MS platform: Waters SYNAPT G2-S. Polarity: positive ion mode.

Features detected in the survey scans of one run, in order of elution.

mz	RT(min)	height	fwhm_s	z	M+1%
908.703	10.68	4.2e2	27	-	-
896.769	10.68	3.9e2	27	-	-
596.509	10.70	1.5e3	4	-	-
847.554	10.70	1.5e3	9	1	40
562.566	10.70	3.5e2	5	-	-
892.674	10.70	3.5e2	12	-	-
803.528	10.72	1.3e3	10	-	-
552.484	10.72	1.2e3	3	-	-
870.702	10.72	4.0e2	35	-	-
635.487	10.74	2.9e3	10	2	81
447.405	10.74	1.6e3	7	-	-
612.557	10.74	1.2e3	7	1	61
659.481	10.74	4.0e2	7	-	-
843.669	10.74	3.9e2	7	-	-
787.554	10.75	7.4e2	8	1	51
430.389	10.75	4.9e2	32	-	-
820.563	10.75	4.0e2	52	-	-
455.313	10.78	1.6e3	7	-	-
471.287	10.78	1.5e3	11	1	36
789.634	10.78	8.2e2	28	1	31
844.686	10.78	8.0e2	26	-	-
804.529	10.78	7.9e2	9	-	-
768.708	10.78	6.6e2	10	1	37
792.670	10.78	5.5e2	21	-	-
813.603	10.78	4.8e2	15	-	-
899.784	10.78	4.7e2	18	-	-
834.754	10.78	4.7e2	36	1	71
797.745	10.78	4.6e2	17	-	-
920.709	10.78	4.5e2	28	-	-
787.678	10.78	4.5e2	12	-	-
773.663	10.78	4.4e2	35	-	-
831.669	10.78	4.3e2	8	-	-
646.461	10.78	4.1e2	12	-	-
351.099	10.78	4.0e2	11	-	-
337.107	10.78	3.9e2	7	-	-
351.141	10.78	3.8e2	72	-	-
434.362	10.78	3.8e2	8	-	-
761.599	10.78	3.6e2	8	-	-
828.710	10.78	3.6e2	37	-	-
722.550	10.78	3.5e2	8	-	-
759.501	10.80	2.0e3	11	1	44
455.349	10.80	9.7e2	5	-	-
776.544	10.80	5.7e2	14	-	-
703.493	10.80	4.9e2	18	-	-
430.390	10.80	4.5e2	19	-	-
864.591	10.80	4.4e2	12	1	71
468.389	10.80	3.7e2	27	-	-
821.743	10.80	3.6e2	18	-	-
845.669	10.80	3.5e2	11	-	-
743.525	10.82	1.1e3	6	1	51
770.563	10.82	5.5e2	41	-	-
952.727	10.82	4.7e2	37	-	-
742.618	10.82	4.0e2	14	-	-
610.184	10.83	4.9e3	9	1	58
715.478	10.83	2.5e3	10	-	-
699.501	10.83	1.6e3	8	1	48
613.180	10.83	9.8e2	6	-	-
565.566	10.83	6.0e2	10	-	-
814.581	10.83	5.9e2	8	1	41
544.461	10.83	5.3e2	15	-	-
579.665	10.83	5.1e2	14	-	-
790.651	10.83	3.6e2	8	-	-
696.553	10.85	7.8e2	8	-	-
787.581	10.85	4.8e2	39	-	-
841.664	10.85	4.7e2	8	-	-
601.440	10.85	4.4e2	13	-	-
587.548	10.87	8.3e2	13	1	43
817.677	10.87	7.2e2	11	-	-
603.521	10.87	4.7e2	11	-	-
430.243	10.87	3.7e2	20	-	-
105.954	10.87	3.6e2	25	-	-
489.288	10.88	6.7e2	28	-	-
691.494	10.88	5.8e2	8	-	-
717.509	10.88	4.7e2	21	-	-
776.632	10.88	4.6e2	12	-	-
816.666	10.88	4.0e2	4	-	-
717.561	10.88	3.8e2	25	-	-
694.546	10.90	6.0e3	9	1	34
655.476	10.90	1.5e3	12	1	52
227.201	10.90	1.4e3	36	-	-
671.450	10.90	1.4e3	13	1	42
919.710	10.90	5.6e2	24	-	-
870.661	10.90	5.4e2	7	-	-
539.383	10.90	5.4e2	6	-	-
813.606	10.90	4.9e2	18	-	-
473.308	10.90	4.8e2	31	-	-
715.472	10.92	2.4e3	10	1	47
884.667	10.92	1.5e3	4	1	42
650.520	10.92	1.5e3	12	1	48
677.437	10.92	1.3e3	3	-	-
661.464	10.92	9.7e2	3	-	-
523.472	10.92	5.1e2	20	-	-
395.168	10.92	4.9e2	67	-	-
488.395	10.92	4.9e2	8	-	-
703.455	10.94	9.9e2	5	-	-
578.659	10.94	8.6e2	15	1	41
703.444	10.94	8.4e2	8	-	-
522.469	10.94	6.3e2	8	-	-
714.587	10.94	5.7e2	13	-	-
308.207	10.94	5.2e2	25	-	-
804.654	10.94	4.7e2	26	-	-
830.678	10.94	4.2e2	8	-	-
820.644	10.94	4.1e2	17	-	-
964.762	10.95	5.5e2	14	-	-
844.696	10.95	5.4e2	6	-	-
687.481	10.95	5.2e2	7	-	-
884.755	10.95	3.9e2	19	-	-
689.473	10.95	3.6e2	4	-	-
745.599	10.95	3.5e2	19	-	-
746.597	10.95	3.4e2	10	-	-
869.699	10.97	5.7e2	40	-	-
790.645	10.97	4.5e2	15	-	-
813.592	10.97	3.7e2	12	-	-
840.641	10.99	2.3e3	6	1	41
611.452	10.99	8.7e2	10	1	35
695.542	10.99	4.9e2	16	-	-
482.409	10.99	3.9e2	10	-	-
759.550	10.99	3.8e2	14	-	-
447.324	10.99	3.7e2	4	-	-
615.388	10.99	3.7e2	17	-	-
539.377	11.00	5.8e2	16	-	-
557.411	11.00	4.4e2	13	-	-
905.685	11.00	3.9e2	15	-	-
271.060	11.00	3.8e2	35	-	-
964.774	11.02	3.8e2	8	1	64
919.696	11.02	3.7e2	25	-	-
815.637	11.02	3.7e2	9	-	-
722.544	11.02	3.6e2	16	-	-
428.374	11.02	3.6e2	35	-	-
664.509	11.05	2.9e3	9	2	62
822.754	11.05	1.6e3	25	-	-
759.221	11.05	9.9e2	22	-	-
794.725	11.05	8.0e2	10	1	77
627.427	11.05	7.0e2	11	-	-
818.673	11.05	6.7e2	15	-	-
698.591	11.05	6.6e2	13	-	-
782.724	11.05	6.5e2	23	1	60
593.420	11.05	5.9e2	9	-	-
801.691	11.05	5.9e2	12	-	-
550.420	11.05	5.8e2	11	-	-
550.347	11.05	5.2e2	24	-	-
771.560	11.05	4.9e2	29	-	-
792.711	11.05	4.8e2	13	-	-
761.221	11.05	4.7e2	20	-	-
813.637	11.05	4.3e2	16	-	-
539.356	11.05	4.2e2	13	-	-
283.263	11.05	3.9e2	30	-	-
761.602	11.05	3.9e2	15	-	-
898.768	11.05	3.7e2	17	-	-
790.635	11.05	3.7e2	15	-	-
149.024	11.05	3.7e2	15	-	-
773.568	11.05	3.5e2	13	1	59
780.711	11.05	3.5e2	25	-	-
542.566	11.07	7.2e2	6	1	48
481.473	11.07	5.9e2	8	-	-
487.304	11.07	5.7e2	11	-	-
187.145	11.07	4.2e2	17	-	-
815.591	11.07	3.5e2	22	-	-
796.614	11.08	2.6e3	4	1	39
758.221	11.08	1.2e3	17	-	-
703.545	11.08	7.0e2	39	-	-
733.540	11.08	6.5e2	28	-	-
827.646	11.08	6.0e2	11	-	-
526.432	11.08	4.7e2	43	-	-
746.544	11.08	4.4e2	19	-	-
195.123	11.08	3.8e2	59	-	-
668.618	11.08	3.6e2	82	-	-
719.522	11.10	1.2e3	37	1	57
682.513	11.10	7.9e2	41	1	56
776.622	11.10	4.8e2	8	-	-
789.642	11.10	4.1e2	12	-	-
512.382	11.10	3.9e2	5	-	-
871.742	11.10	3.8e2	43	-	-
748.555	11.10	3.7e2	53	-	-
745.546	11.10	3.6e2	10	-	-
583.409	11.10	3.6e2	10	-	-
485.303	11.12	4.0e3	20	1	33
469.329	11.12	3.9e3	20	1	31
760.219	11.12	7.6e2	10	-	-
747.553	11.12	4.1e2	10	-	-
813.693	11.12	3.8e2	59	-	-
842.705	11.12	3.5e2	30	-	-
761.568	11.14	5.1e2	33	1	63
351.016	11.14	5.0e2	36	-	-
618.569	11.14	4.3e2	8	-	-
523.603	11.14	4.0e2	16	-	-
250.178	11.14	3.5e2	31	-	-
788.590	11.14	3.4e2	17	-	-
733.511	11.15	4.7e2	19	-	-
638.394	11.15	4.4e2	10	-	-
776.530	11.15	4.3e2	7	-	-
488.394	11.15	3.5e2	22	-	-
728.601	11.15	3.4e2	18	-	-
752.588	11.17	2.9e3	4	1	47
915.670	11.17	3.7e2	22	-	-
919.704	11.19	6.3e2	32	-	-
719.533	11.19	5.5e2	30	-	-
689.495	11.19	4.7e2	5	-	-
744.547	11.19	4.2e2	16	-	-
734.552	11.19	3.7e2	8	-	-
808.741	11.20	5.4e2	10	-	-
677.474	11.20	4.4e2	11	-	-
829.684	11.20	4.0e2	11	-	-
724.608	11.20	3.8e2	24	-	-
712.609	11.20	3.6e2	28	-	-
544.460	11.22	4.5e2	8	-	-
379.195	11.22	4.3e2	47	-	-
797.748	11.22	4.3e2	13	-	-
447.349	11.22	4.0e2	23	-	-
704.547	11.22	3.5e2	24	-	-
843.678	11.24	1.0e3	10	-	-
638.481	11.24	6.9e2	44	-	-
553.638	11.24	6.1e2	13	-	-
418.265	11.24	4.2e2	121	-	-
758.217	11.24	3.7e2	43	-	-
559.517	11.26	6.9e2	7	1	55
537.534	11.26	4.5e2	9	-	-
600.467	11.26	4.3e2	10	-	-
742.620	11.26	3.5e2	7	1	64
708.561	11.27	2.6e3	5	1	56
448.376	11.27	1.0e3	5	1	37
464.350	11.27	7.8e2	7	-	-
900.800	11.27	4.6e2	25	1	62
908.705	11.27	4.4e2	11	-	-
954.741	11.27	3.9e2	14	-	-
255.065	11.27	3.7e2	34	-	-
694.541	11.29	1.2e3	4	1	22
580.515	11.29	8.3e2	7	-	-
739.574	11.29	4.6e2	7	-	-
539.383	11.29	4.5e2	23	-	-
698.594	11.29	4.2e2	29	-	-
482.403	11.29	3.8e2	9	-	-
436.037	11.29	3.7e2	24	-	-
761.613	11.29	3.7e2	14	-	-
818.679	11.29	3.5e2	10	-	-
796.736	11.32	1.2e3	39	1	41
848.769	11.32	8.1e2	10	-	-
691.490	11.32	7.8e2	19	-	-
745.538	11.32	7.4e2	22	-	-
656.493	11.32	6.8e2	8	-	-
790.641	11.32	6.0e2	29	-	-
727.541	11.32	5.3e2	56	-	-
414.269	11.32	5.2e2	9	-	-
557.405	11.32	5.1e2	11	-	-
766.691	11.32	4.6e2	9	-	-
835.755	11.32	4.5e2	30	-	-
809.743	11.32	4.4e2	35	1	76
814.640	11.32	4.4e2	27	-	-
795.724	11.32	4.3e2	21	-	-
872.766	11.32	4.3e2	15	-	-
877.654	11.32	4.2e2	29	1	73
105.954	11.32	3.7e2	27	-	-
783.725	11.32	3.7e2	60	-	-
845.685	11.32	3.6e2	84	-	-
839.288	11.32	3.6e2	30	-	-
773.663	11.32	3.6e2	10	-	-
621.449	11.34	8.7e2	16	1	51
566.388	11.34	7.3e2	11	-	-
430.390	11.34	5.6e2	46	-	-
675.512	11.34	3.7e2	9	1	58
610.185	11.34	3.7e2	31	-	-
790.585	11.34	3.5e2	11	-	-
828.708	11.35	4.0e2	94	-	-
740.674	11.35	3.9e2	21	-	-
895.712	11.35	3.7e2	53	-	-
720.516	11.35	3.7e2	14	-	-
539.376	11.37	7.1e2	30	-	-
842.680	11.37	4.2e2	10	-	-
675.519	11.37	4.1e2	16	1	52
856.688	11.37	3.9e2	68	-	-
799.680	11.37	3.7e2	26	-	-
151.097	11.37	3.4e2	22	-	-
593.417	11.39	7.9e3	8	1	35
577.444	11.39	3.7e3	10	1	41
383.315	11.39	1.9e3	6	1	27
664.536	11.39	1.9e3	4	1	47
605.475	11.39	5.8e2	17	-	-
621.360	11.39	5.4e2	11	-	-
817.652	11.39	4.5e2	5	-	-
351.101	11.39	4.3e2	14	-	-
684.577	11.39	4.2e2	25	1	54
746.539	11.39	3.9e2	14	-	-
734.526	11.39	3.5e2	15	-	-
572.488	11.40	3.3e3	6	1	38
693.530	11.40	2.2e3	13	2	74
772.524	11.40	6.3e2	6	1	63
350.254	11.40	5.8e2	26	-	-
920.722	11.40	4.1e2	10	-	-
313.273	11.40	3.5e2	6	-	-
700.573	11.42	7.1e2	16	1	52
301.075	11.42	5.1e2	71	-	-
683.512	11.42	3.6e2	33	-	-
486.307	11.44	1.0e3	5	-	-
705.503	11.44	7.9e2	13	-	-
570.458	11.44	4.9e2	36	-	-
856.722	11.44	4.8e2	20	-	-
614.486	11.44	3.4e2	22	-	-
814.584	11.46	8.4e2	7	-	-
700.566	11.46	5.4e2	13	1	68
731.498	11.46	4.8e2	7	-	-
709.516	11.46	4.2e2	9	-	-
608.387	11.46	4.2e2	15	-	-
710.592	11.46	4.0e2	18	-	-
665.387	11.46	3.8e2	110	-	-
685.435	11.47	7.8e3	7	1	40
680.477	11.47	7.6e2	5	1	46
772.533	11.47	7.3e2	16	-	-
551.329	11.47	5.2e2	7	-	-
622.459	11.47	4.2e2	5	-	-
804.657	11.47	3.6e2	17	-	-
701.409	11.49	6.6e3	7	1	45
843.690	11.49	9.9e2	5	-	-
607.392	11.49	8.4e2	7	1	51
721.505	11.49	7.6e2	9	1	58
814.572	11.49	6.5e2	18	-	-
708.506	11.49	5.1e2	6	-	-
335.168	11.49	4.8e2	50	-	-
537.488	11.49	4.3e2	21	-	-
736.543	11.49	4.2e2	8	-	-
175.133	11.49	3.9e2	34	-	-
867.683	11.49	3.6e2	56	-	-
236.168	11.49	3.6e2	66	-	-
735.527	11.49	3.4e2	8	-	-
705.511	11.51	9.8e2	6	1	50
495.567	11.51	7.9e2	10	-	-
826.629	11.51	6.4e2	6	-	-
820.654	11.51	4.5e2	17	-	-
494.566	11.52	3.3e3	6	1	35
870.649	11.52	6.8e2	12	-	-
420.041	11.52	6.7e2	19	-	-
517.335	11.52	5.0e2	12	-	-
693.534	11.52	5.0e2	7	-	-
687.452	11.52	4.9e2	7	-	-
550.414	11.52	4.0e2	13	-	-
649.482	11.52	3.8e2	12	-	-
368.425	11.52	3.7e2	28	-	-
789.640	11.54	6.1e2	14	-	-
405.335	11.54	5.6e2	5	-	-
431.348	11.54	5.1e2	8	-	-
864.676	11.54	4.9e2	57	-	-
726.623	11.54	4.8e2	32	-	-
719.512	11.54	4.7e2	12	-	-
815.664	11.54	4.6e2	12	-	-
808.741	11.56	6.2e2	12	-	-
910.716	11.56	5.3e2	17	-	-
815.582	11.56	4.3e2	18	-	-
803.639	11.56	4.2e2	8	-	-
734.539	11.56	4.1e2	32	-	-
761.599	11.56	3.8e2	15	-	-
569.363	11.59	1.8e3	5	-	-
553.390	11.59	1.7e3	5	-	-
531.408	11.59	1.5e3	5	-	-
764.557	11.59	1.4e3	15	1	41
544.457	11.59	9.1e2	11	-	-
827.709	11.59	7.2e2	12	-	-
483.344	11.59	6.5e2	15	-	-
733.511	11.59	6.2e2	5	-	-
402.358	11.59	6.2e2	67	-	-
677.474	11.59	5.7e2	12	-	-
842.670	11.59	5.2e2	6	-	-
700.518	11.59	5.0e2	11	-	-
488.395	11.59	4.7e2	9	-	-
439.194	11.59	4.7e2	78	-	-
703.550	11.59	4.7e2	18	-	-
821.740	11.59	4.6e2	10	-	-
921.725	11.59	4.6e2	22	-	-
825.698	11.59	4.5e2	8	-	-
689.532	11.59	4.5e2	32	-	-
870.705	11.59	4.3e2	31	-	-
919.716	11.59	4.3e2	11	-	-
806.723	11.59	4.2e2	11	-	-
874.781	11.59	4.1e2	55	1	49
524.474	11.59	4.1e2	7	-	-
442.302	11.59	4.1e2	15	-	-
173.079	11.59	4.0e2	19	-	-
823.316	11.59	3.8e2	28	-	-
721.520	11.59	3.8e2	12	-	-
702.535	11.59	3.8e2	102	-	-
775.619	11.59	3.7e2	32	-	-
565.392	11.60	8.5e2	5	-	-
499.318	11.60	4.7e2	13	-	-
561.361	11.60	4.5e2	18	-	-
776.624	11.60	3.9e2	22	-	-
827.650	11.60	3.8e2	21	-	-
549.486	11.60	3.4e2	31	-	-
577.335	11.62	6.3e2	48	-	-
855.680	11.62	4.5e2	73	-	-
635.491	11.62	4.2e2	12	-	-
863.635	11.62	3.9e2	19	-	-
817.656	11.64	6.1e2	10	-	-
327.253	11.66	6.8e3	5	1	21
829.674	11.66	6.2e2	10	-	-
462.393	11.66	5.0e2	5	-	-
919.706	11.66	5.0e2	4	-	-
939.693	11.66	4.8e2	7	-	-
828.655	11.66	4.4e2	19	-	-
600.464	11.66	3.6e2	6	-	-
1019.773	11.67	7.5e3	5	1	62
1035.747	11.67	4.0e3	4	1	70
816.591	11.67	1.1e3	17	-	-
